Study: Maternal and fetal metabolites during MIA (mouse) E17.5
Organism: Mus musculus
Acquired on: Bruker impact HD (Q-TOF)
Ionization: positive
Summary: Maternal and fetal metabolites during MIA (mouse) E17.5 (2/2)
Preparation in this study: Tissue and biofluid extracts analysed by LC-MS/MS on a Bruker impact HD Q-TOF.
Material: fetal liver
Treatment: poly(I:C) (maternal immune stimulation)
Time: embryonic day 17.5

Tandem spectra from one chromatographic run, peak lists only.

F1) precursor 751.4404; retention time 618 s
146.9840 80
160.9409 17
184.0750 232
204.1254 17
219.1763 48
263.2523 22
267.1864 17
327.1412 21
389.3070 28
397.2775 22
496.3239 21
536.9651 30
542.4952 18
569.4510 20
570.5330 20
570.7173 23
573.8346 24
576.9063 19
597.4072 24
693.4351 29
703.5758 30
748.5035 32
748.5940 44
749.4092 26
749.4622 22
749.4965 20
749.5951 23
751.4418 999

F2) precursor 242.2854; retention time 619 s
81.0690 54
85.0995 125
98.1025 80
124.1191 75
133.1040 45
133.9775 61
216.1404 66
242.2868 999

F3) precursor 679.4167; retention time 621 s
86.0958 7
141.0329 6
150.1184 8
184.0733 63
185.0706 5
219.1754 6
323.1806 9
324.1824 7
325.1895 7
326.2070 5
376.2396 5
596.8018 6
677.2889 6
677.3458 5
677.4070 43
679.4188 999

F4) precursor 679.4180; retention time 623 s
125.0021 8
184.0741 105
219.1756 15
267.1234 9
268.1263 8
546.3121 6
547.3262 7
677.4047 42
679.4194 999

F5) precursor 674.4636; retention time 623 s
124.9988 112
149.0625 92
163.1146 144
184.0746 778
219.1748 352
220.1828 118
260.1726 144
267.1239 999
323.1554 155
323.1877 779
324.1940 142
379.2488 146
415.1761 179
433.1838 277
471.2444 155
472.2409 133
527.2957 271
528.3071 116
545.3076 719
546.3106 203
583.3755 101
584.3651 79
601.3784 245
602.3691 101
657.4320 100
658.4373 88
671.4188 151
674.4584 347

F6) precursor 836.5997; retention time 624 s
184.0742 999
185.0786 58
341.3037 33
651.5394 58
833.5773 52
834.5927 71
836.6039 280

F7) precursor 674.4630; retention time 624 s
140.0678 78
149.0614 76
163.1152 176
183.9799 74
184.0737 999
215.1446 69
219.1741 122
250.1744 89
267.1259 443
268.1321 72
323.1874 623
324.1971 74
409.1250 69
415.1707 124
416.1730 72
433.1836 137
435.2014 76
524.3912 69
527.3041 143
545.3104 421
546.3119 96
587.3457 87
601.3104 72
601.3760 178
657.4297 143
671.4229 163
672.4198 96
674.4581 100

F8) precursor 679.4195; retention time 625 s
86.0941 9
150.1122 14
163.1108 13
184.0748 232
185.0825 16
198.0578 13
219.1685 21
265.2680 12
274.8633 14
288.2517 11
343.3111 12
377.2357 21
382.2610 18
383.1371 10
432.2905 9
447.9996 12
491.2419 9
495.4025 14
528.7561 10
603.3297 10
653.5243 10
659.2103 10
672.7415 11
676.4135 13
676.4650 10
677.3300 21
677.3882 41
679.4180 999

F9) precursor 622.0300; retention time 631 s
91.0373 28
152.0501 36
184.0736 59
192.1023 33
212.9105 32
227.9277 30
232.9242 29
264.8618 36
267.9490 36
285.9513 32
288.9337 29
323.2448 33
331.9582 55
393.9767 44
413.9740 116
455.9818 53
467.7340 47
475.9932 46
477.9841 54
486.7536 32
494.0059 30
539.9997 69
579.7780 28
611.8828 54
618.3983 28
618.8961 34
620.4388 30
622.0295 999

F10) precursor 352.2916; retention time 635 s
86.0956 62
95.0835 34
125.0015 115
143.0205 34
184.0751 999
185.0711 40
264.1918 35
264.2704 573
265.2443 31
265.2728 91
331.3033 70
343.2884 69

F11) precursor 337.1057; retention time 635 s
140.1506 66
179.0879 51
213.1157 44
243.9882 73
296.8955 54
308.9011 199
335.1340 51
335.2604 73
337.1054 999

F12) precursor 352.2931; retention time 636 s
77.0029 54
81.0718 61
85.0468 49
87.1018 56
100.0666 51
111.1148 49
124.9995 166
146.1048 34
180.1356 38
184.0733 999
190.1382 31
220.0834 40
256.9071 42
262.2464 38
264.2108 33
264.2681 511
264.7286 34
265.2733 262
295.2909 40
301.2513 72
331.3377 43
331.7473 47
343.2293 49
343.2953 126
343.7892 108
349.3059 40
350.2784 31

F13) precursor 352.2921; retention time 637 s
86.0959 82
105.0736 45
107.0509 38
109.1040 39
111.0812 35
123.1144 42
135.1157 38
168.0682 36
184.0738 999
223.0431 39
256.2728 49
264.2684 597
265.2670 59
272.0330 45
304.8562 43
331.3061 159
332.3047 35
343.2899 342
343.7921 109
344.2888 49
350.1520 30

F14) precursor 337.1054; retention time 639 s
183.1213 100
224.1142 75
233.1618 50
245.8457 64
294.2674 93
313.2019 64
317.2202 61
331.2156 300
335.2319 185
335.3517 86
337.1100 999

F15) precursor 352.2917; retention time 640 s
82.0663 139
95.0845 54
97.0977 48
99.0634 36
125.0006 99
151.1532 43
159.1269 46
174.9874 42
184.0732 999
185.0709 42
189.0033 93
204.1503 32
221.1138 37
236.1373 39
239.2404 43
256.2595 57
264.2676 453
265.2718 82
277.1177 40
313.2942 31
331.3000 144
331.7709 51
332.3008 43
343.2875 153
344.2882 85
349.1284 36
350.1979 42
350.2612 32

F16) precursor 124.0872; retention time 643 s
116.9710 210
124.0880 999

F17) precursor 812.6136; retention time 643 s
124.9982 45
146.9826 52
184.0738 999
185.0755 71
627.5334 48
808.5856 114
809.5883 152
810.5976 133
812.6091 73

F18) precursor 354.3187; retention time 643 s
88.0412 121
121.0692 90
147.0437 114
174.9947 93
184.0719 854
185.0797 259
189.0081 86
197.1709 100
209.0816 83
217.2035 124
264.2697 999
265.2703 287
271.2718 131
293.2737 93
294.2160 97
313.2966 214
314.2804 86
321.1202 104
331.3055 349
334.3207 107
343.2565 104
343.2910 460
343.7953 176
344.2713 83
345.8009 118
349.3158 156
351.1776 124
354.3206 729

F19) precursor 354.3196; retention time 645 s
77.0034 130
86.0938 73
97.1006 113
99.0635 57
117.0753 116
121.0656 50
137.1358 90
140.8940 66
159.1257 50
184.0424 85
184.0749 999
185.0777 123
189.0043 71
237.1090 66
263.2304 54
264.2712 602
265.2785 120
285.1903 99
313.3000 198
331.3010 418
332.2954 78
341.2704 66
343.2397 85
343.2777 66
343.7858 144
348.8395 61
350.3094 90
354.3173 340

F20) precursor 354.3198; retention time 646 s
75.0253 106
77.0024 64
86.0915 88
105.0226 78
124.9974 88
125.1313 71
129.0764 99
184.0340 117
184.0712 597
185.0782 145
212.0222 81
240.2264 81
247.9402 81
253.2378 92
256.2620 74
264.2716 999
265.2708 166
313.2924 212
331.3055 208
332.2123 71
332.3026 194
343.2805 388
343.7896 78
347.3226 71
350.3350 85
352.1762 99
352.2581 88
354.3222 424

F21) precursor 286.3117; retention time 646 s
106.0883 40
158.1514 59
202.8683 61
220.9273 61
228.0552 57
233.9000 82
235.8951 35
251.9160 90
252.1953 45
254.9606 49
261.9006 158
279.9065 49
283.2066 40
284.2957 999
286.3126 429

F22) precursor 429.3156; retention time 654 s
138.1307 34
146.0290 65
162.0296 34
169.9625 40
173.1327 32
185.0127 35
189.0051 39
191.0038 31
199.0252 51
199.9433 31
206.0524 37
215.9353 31
216.1356 34
216.9811 43
221.0816 29
226.2542 34
241.0798 29
261.0298 28
268.3067 116
292.3010 28
326.2967 320
327.3051 59
357.1935 76
407.7697 48
426.7160 29
427.2480 31
427.3010 39
429.3142 999

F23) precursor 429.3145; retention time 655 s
130.0473 38
144.0068 25
169.0160 36
183.0311 22
184.0695 43
189.0024 65
204.1335 23
260.0885 26
268.3010 110
269.3082 43
283.2456 43
293.1497 23
326.2914 206
327.3032 56
328.2844 22
339.1991 23
357.1872 31
368.2159 22
368.2801 24
385.2718 36
386.2922 27
391.2558 23
412.2908 33
413.2910 26
427.2984 100
427.3606 76
427.7785 29
429.3161 999

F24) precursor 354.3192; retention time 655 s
99.1183 93
107.0555 89
113.1272 111
124.9808 85
124.9953 100
135.0792 134
135.9723 82
147.0840 104
153.0935 82
184.0722 999
256.2732 100
264.2244 97
264.2701 375
265.2698 156
267.1489 74
274.2261 74
290.8541 123
313.2850 212
331.3068 449
331.6933 119
332.3056 123
336.3241 137
343.2793 219
343.7852 208
352.2285 85
352.3035 89
352.4019 97
354.3230 498

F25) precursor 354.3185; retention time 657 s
75.0288 135
79.0183 140
86.0947 113
95.0840 122
97.0994 131
113.0754 118
114.0799 92
115.0559 113
138.9843 96
147.0829 83
150.1091 92
159.1214 118
184.0746 873
185.0654 135
253.2935 100
254.2971 126
256.2633 331
257.2610 122
264.2742 947
265.2686 122
331.2660 161
331.3071 999
332.3086 100
333.3036 126
343.2877 650
343.7750 175
349.3166 209
354.3232 999

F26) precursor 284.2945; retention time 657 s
85.1024 88
88.0754 102
99.1044 74
121.0860 60
127.1457 119
142.1258 84
153.1296 116
177.1708 67
181.1601 77
191.1805 151
193.1392 67
228.8983 53
231.8613 70
233.9004 102
234.9015 91
247.2404 193
261.8675 56
261.8969 67
263.8939 77
265.2544 189
267.2421 116
279.8859 84
281.8664 74
281.9067 63
282.2519 49
284.2984 999

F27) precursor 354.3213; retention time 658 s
75.0261 103
77.0079 58
81.0686 77
86.0897 71
87.0964 50
97.0636 67
98.9835 60
112.0733 50
113.1336 84
124.1236 58
147.0825 75
148.0890 71
153.0945 69
173.0988 50
176.9612 73
184.0748 999
203.1502 67
209.1610 47
256.2581 50
264.2702 558
264.3110 60
265.2766 105
311.2841 67
313.1666 50
331.3009 368
343.2881 202
343.7811 69
349.3207 73

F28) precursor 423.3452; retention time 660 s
85.0998 45
86.0951 129
105.1039 26
109.0813 40
163.0145 26
168.0049 42
175.0275 30
175.0438 37
184.0748 65
184.9789 34
185.0762 42
192.0301 39
199.0303 30
210.0918 37
217.0170 30
221.1882 26
275.0439 48
340.3282 31
365.1895 52
368.6966 37
382.2270 27
389.1394 29
389.7505 42
390.7340 42
394.2208 34
421.2258 29
421.8305 31
423.3446 999

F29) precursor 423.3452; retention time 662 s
86.0960 227
124.9685 85
124.9974 137
140.9825 67
161.0067 72
167.0791 72
182.0385 95
184.0764 103
199.0524 72
254.2475 67
298.1635 67
317.1374 77
326.1622 65
337.1719 206
343.1955 70
360.2881 65
363.1784 137
372.1114 65
374.7033 72
389.2386 67
390.0539 70
390.2572 93
400.2837 70
406.8099 114
420.7586 142
421.2177 95
421.3041 152
423.3419 999

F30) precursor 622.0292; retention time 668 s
138.1410 24
184.0707 54
186.1301 28
245.9355 28
248.9206 36
263.9581 44
272.9194 27
275.1326 35
309.9547 46
329.2011 29
333.9427 34
347.9641 33
383.3153 23
393.9670 48
414.9345 23
415.9824 45
430.2071 23
465.1264 24
477.9806 101
540.0074 45
541.0079 25
543.5728 29
547.0101 28
558.0262 29
585.8398 23
603.3661 26
619.3574 75
622.0291 999

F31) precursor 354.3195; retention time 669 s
96.0078 82
117.0737 75
125.0003 85
131.0023 75
131.0876 65
132.0890 95
141.0682 91
145.1001 82
149.1028 82
177.1685 118
184.0395 108
184.0730 999
222.0551 72
239.2351 55
264.2674 268
265.2718 144
270.3051 55
271.2568 69
331.0894 82
331.2726 78
331.3043 424
332.3111 65
333.3075 131
334.1901 72
343.2907 78
343.7918 65
344.2834 101
354.3204 738

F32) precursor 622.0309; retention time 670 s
118.0854 29
140.0752 30
149.1265 26
184.0742 51
215.1518 44
223.1701 28
242.0126 25
245.9419 33
266.9190 30
274.9191 30
289.9457 29
290.9324 33
358.2941 29
413.9728 39
415.9715 64
439.1871 31
458.8094 30
468.3084 26
477.9864 111
540.0060 58
558.0168 53
619.3118 33
619.3431 46
619.3950 26
619.4653 34
620.1590 30
620.3709 85
622.0300 999

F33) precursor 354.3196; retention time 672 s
75.0260 110
93.0387 120
95.0180 106
109.1044 115
117.0723 78
118.0709 138
139.1440 115
145.1117 226
147.0829 299
156.8559 87
184.0731 737
185.0808 87
189.1107 157
256.2646 115
264.2689 249
265.2227 134
274.1454 92
313.2917 83
322.2321 97
322.7677 143
330.8825 97
331.2534 97
331.3078 999
333.3038 78
343.2777 92
349.3128 258
351.8226 299
354.3219 309

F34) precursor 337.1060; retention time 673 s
108.0791 72
117.0691 92
123.0819 82
128.1100 110
140.9879 82
161.0620 110
165.0178 58
165.0937 72
189.0075 62
217.8847 82
254.9141 72
294.9166 55
295.2880 38
335.3092 65
337.1050 999

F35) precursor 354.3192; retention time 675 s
77.0019 74
86.0959 194
99.0658 111
107.0526 99
117.0714 219
125.0028 96
141.1145 111
142.1103 68
177.1314 65
184.0291 102
184.0748 999
185.0731 74
203.1477 120
204.1544 99
217.0105 62
257.9945 80
259.2057 65
264.2718 268
265.2766 111
275.2401 62
301.2427 102
313.3015 133
331.3049 484
339.2230 68
343.2853 157
344.3040 126
349.3080 99
354.3232 265

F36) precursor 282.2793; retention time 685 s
83.0862 188
85.0997 121
109.0971 77
111.1147 99
121.1030 198
206.1042 77
223.2290 54
233.9046 83
242.2948 96
258.9275 99
282.2767 999

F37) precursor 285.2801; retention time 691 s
83.0866 300
85.0978 233
89.0437 200
90.0685 308
97.0995 216
134.9763 100
135.1155 233
136.0563 150
201.0717 133
215.0989 183
219.1921 200
220.8754 216
221.8999 142
228.8871 133
233.9001 191
243.8832 125
245.8941 200
248.0579 133
256.8867 200
260.8753 225
261.8534 183
261.8980 175
268.2780 100
283.2278 266
283.2786 266
285.2828 999

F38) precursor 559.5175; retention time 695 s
81.0275 7
99.0808 6
161.8436 6
184.0537 7
184.0714 9
216.1457 8
233.1785 9
310.3113 8
329.1836 8
332.3130 8
338.2574 7
388.0343 8
398.3480 7
400.3183 8
415.7806 8
444.1793 8
457.2697 6
497.1723 9
512.4231 7
518.1685 7
543.6883 7
544.3973 9
544.4343 6
556.3434 7
556.8724 14
557.3468 9
559.5165 999

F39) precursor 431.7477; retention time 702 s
86.0957 344
125.0005 207
154.0235 151
165.1776 236
167.0259 151
168.9943 198
169.0165 259
174.9895 174
181.0219 330
184.0746 999
189.0070 240
195.0614 179
203.0084 170
205.0176 189
213.0078 259
219.0086 151
221.0072 231
223.0282 179
229.0102 240
229.0389 170
233.0773 155
237.0435 193
237.0853 212
239.0234 221
346.1988 179
382.1749 377
385.1723 250
419.2496 221

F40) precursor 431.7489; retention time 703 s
86.0939 489
96.0858 262
125.0012 248
138.9917 277
140.9839 350
151.0592 241
157.0131 226
163.0122 766
184.0418 299
184.0751 999
192.9971 467
198.9955 357
201.0151 233
208.9466 255
211.0249 693
215.0171 394
227.0304 248
237.0418 277
253.1856 219
275.0282 292
331.1247 248
350.2844 248
370.7113 219
385.1684 423
419.2381 226
419.2753 423
429.3027 284
431.7521 343

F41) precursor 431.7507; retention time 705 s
79.0560 455
86.0992 777
109.1014 910
124.9992 655
140.9842 688
163.0151 777
166.9991 544
171.0008 866
174.9901 411
182.9945 533
184.0743 999
187.0090 455
189.0055 511
191.0033 877
205.0164 511
207.0257 466
225.0160 488
229.0029 544
235.0107 422
237.0470 744
239.2274 433
240.0109 544
337.1584 466
382.1752 843
385.1603 422
389.1828 855
419.2527 566
420.2495 577

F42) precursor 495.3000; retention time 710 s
127.0778 7
162.9852 8
184.0743 15
215.1340 7
220.9659 8
230.9368 8
268.2737 7
276.0622 7
336.0295 10
348.0101 6
360.0001 12
362.2005 6
362.9128 11
378.0805 7
391.0298 7
395.3339 11
407.8600 9
439.8542 8
467.0637 14
475.3237 9
478.3317 7
492.3415 7
492.5268 9
493.3510 7
493.5256 13
495.3000 999

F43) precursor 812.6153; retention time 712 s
124.9996 36
146.9819 39
184.0739 999
185.0767 130
186.0792 58
627.5388 55
808.5778 191
809.5836 140
810.5942 75
812.6101 61

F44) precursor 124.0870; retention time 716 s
123.0548 387
123.0881 116
123.9469 59
124.0359 45
124.0543 50
124.0874 999

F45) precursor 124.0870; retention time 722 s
116.9703 75
124.0878 999

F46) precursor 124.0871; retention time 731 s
116.9712 37
124.0868 999

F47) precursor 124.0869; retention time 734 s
115.9678 22
124.0877 999

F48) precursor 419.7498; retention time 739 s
86.0868 208
95.0509 402
124.9989 369
127.1496 449
149.0240 999
149.9905 215
150.9796 241
157.0195 215
171.0010 221
184.0755 764
189.0071 275
207.0678 329
211.0239 309
213.0311 215
218.0542 215
226.0800 215
230.0199 235
235.0964 288
241.0409 315
249.0374 235
293.1775 436
306.1429 261
328.2152 322
358.1758 248
361.1663 972
363.1607 664
384.1598 228
389.7153 235

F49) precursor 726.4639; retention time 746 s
184.0741 999
663.4551 61
685.4378 818
686.4417 340
687.4410 75

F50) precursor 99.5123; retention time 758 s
88.0043 999
97.0014 810

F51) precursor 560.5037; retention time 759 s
88.0455 13
107.0807 10
108.0838 16
115.0798 23
139.1106 13
175.1350 10
184.0704 12
186.1230 12
213.1072 12
215.1421 12
248.1362 14
248.1632 15
263.2201 11
307.1016 12
326.3431 13
327.3329 13
329.1625 20
330.8196 13
331.1834 12
346.3622 12
400.2614 22
401.2081 16
542.4901 11
553.2007 19
557.3749 16
557.5225 13
558.4271 12
560.5029 999
